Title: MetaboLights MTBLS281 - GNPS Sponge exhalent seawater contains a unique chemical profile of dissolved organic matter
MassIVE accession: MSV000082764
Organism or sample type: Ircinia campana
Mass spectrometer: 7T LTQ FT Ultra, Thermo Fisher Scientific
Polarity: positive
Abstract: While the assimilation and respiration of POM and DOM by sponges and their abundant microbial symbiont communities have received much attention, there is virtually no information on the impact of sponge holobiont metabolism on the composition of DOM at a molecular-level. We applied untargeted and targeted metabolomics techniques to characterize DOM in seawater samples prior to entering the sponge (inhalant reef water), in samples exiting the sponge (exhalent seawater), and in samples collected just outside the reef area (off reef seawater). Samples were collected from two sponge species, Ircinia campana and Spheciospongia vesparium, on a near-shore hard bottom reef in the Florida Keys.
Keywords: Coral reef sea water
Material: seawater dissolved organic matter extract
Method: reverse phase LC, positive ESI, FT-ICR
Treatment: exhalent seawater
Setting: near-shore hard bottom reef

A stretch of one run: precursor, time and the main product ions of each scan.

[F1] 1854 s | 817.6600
s (> 50 %): m/z 759.306
m (10–50 %): m/z 244.050 261.180 371.146 388.105 427.494 433.266 437.998 467.174 468.206 481.730 522.917 627.312 639.654 667.404 671.244 689.177 702.482 704.987 727.107 729.507 732.170 759.831 773.744 775.348 777.362 799.110
w (≤ 10 %): m/z 691.367

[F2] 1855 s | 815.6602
s (> 50 %): m/z 757.504 773.421
m (10–50 %): m/z 289.109 323.392 509.346 518.964 687.066 711.287 725.259 746.612 769.988 774.527 797.491
w (≤ 10 %): m/z 303.149 315.039 389.232 413.055 430.001 448.909 458.345 478.389 515.410 575.427 627.688 669.724 683.348 756.865 799.391

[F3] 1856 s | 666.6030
s (> 50 %): m/z 602.239 648.428 649.590
m (10–50 %): m/z 210.188 282.183 343.142 384.399 429.249 449.437 459.407 505.142 534.203 539.332 540.790 546.533 581.372 597.290 598.269 602.816 604.579 607.441 609.326 621.200 622.396 623.212 624.389 631.166 634.209

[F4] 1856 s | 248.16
s (> 50 %): m/z 230.062
m (10–50 %): m/z 176.125 188.088 190.207 202.126 204.221 205.083 205.977 220.155 231.204 233.161
w (≤ 10 %): m/z 108.021 125.005 150.188 151.963 173.927 175.147 177.044 178.065 187.112 192.055 201.138 203.127 207.156 216.191 218.238 219.180 238.803

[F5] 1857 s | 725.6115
s (> 50 %): m/z 431.024
m (10–50 %): m/z 330.236 447.100 448.766 678.849 707.320
w (≤ 10 %): m/z 304.821 318.038 367.239 387.062 430.454 445.339 461.867 472.032 473.320 492.412 513.868 515.278 525.176 565.165 584.265 622.878 651.587 667.310 683.065 689.399 691.463 708.006

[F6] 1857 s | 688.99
s (> 50 %): m/z 630.280 670.089 670.830
m (10–50 %): m/z 291.340 318.245 337.256 348.167 385.017 425.421 466.820 472.238 479.159 504.414 516.420 525.480 539.595 546.484 565.935 585.331 610.999 627.117 642.390 643.474 644.196 645.030 645.572 652.435 671.465

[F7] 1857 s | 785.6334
s (> 50 %): m/z 683.497 743.733
m (10–50 %): m/z 318.925 330.315 372.032 387.125 393.289 437.059 447.096 495.074 513.168 563.483 604.313 624.200 638.765 675.448 685.420 701.331 703.196 725.556 727.499 728.865 738.931 747.697 766.671 767.489 768.547 772.899

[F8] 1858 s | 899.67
s (> 50 %): m/z 549.252 574.474 691.747 696.405 763.110 825.390
m (10–50 %): m/z 253.084 362.312 408.048 446.091 459.232 487.307 490.214 493.094 514.255 521.505 526.618 536.324 571.529 573.754 579.866 600.247 627.449 718.985 754.530 779.593 797.505 871.577

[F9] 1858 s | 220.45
s (> 50 %): m/z 202.087 203.089 204.023
m (10–50 %): m/z 134.060 150.006 160.163 161.160 162.055 163.110 164.147 175.153 176.148 177.146 178.179 179.082 180.153 191.985 193.005 205.082
w (≤ 10 %): m/z 108.051 136.163 137.125 148.090 149.169 188.132 189.068 190.987 210.014

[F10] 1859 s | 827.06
s (> 50 %): m/z 347.827 479.314 503.291 626.370 663.119 665.145 728.258 732.522 767.307 768.659 783.198 811.997
m (10–50 %): m/z 341.954 378.140 391.413 413.401 430.247 475.350 495.449 508.200 555.494 622.844 627.671 650.448 654.417 746.577 808.938 809.507

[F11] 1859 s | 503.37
s (> 50 %): m/z 485.209 487.249
m (10–50 %): m/z 192.902 207.119 441.137 445.310 457.057 458.235 459.340 475.257 486.124
w (≤ 10 %): m/z 208.988 301.033 329.277 357.260 358.395 372.307 402.907 404.247 413.329 431.267 434.391 446.297 447.270 461.482 463.148 467.302 476.240

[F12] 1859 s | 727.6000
s (> 50 %): m/z 433.122
m (10–50 %): m/z 263.071 280.311 316.232 386.372 421.422 431.939 441.100 447.753 450.325 465.103 478.307 517.002 519.318 547.217 557.348 561.384 622.641 625.612 627.466 642.334 643.674 664.758 666.265 680.793 683.369 709.594 710.539
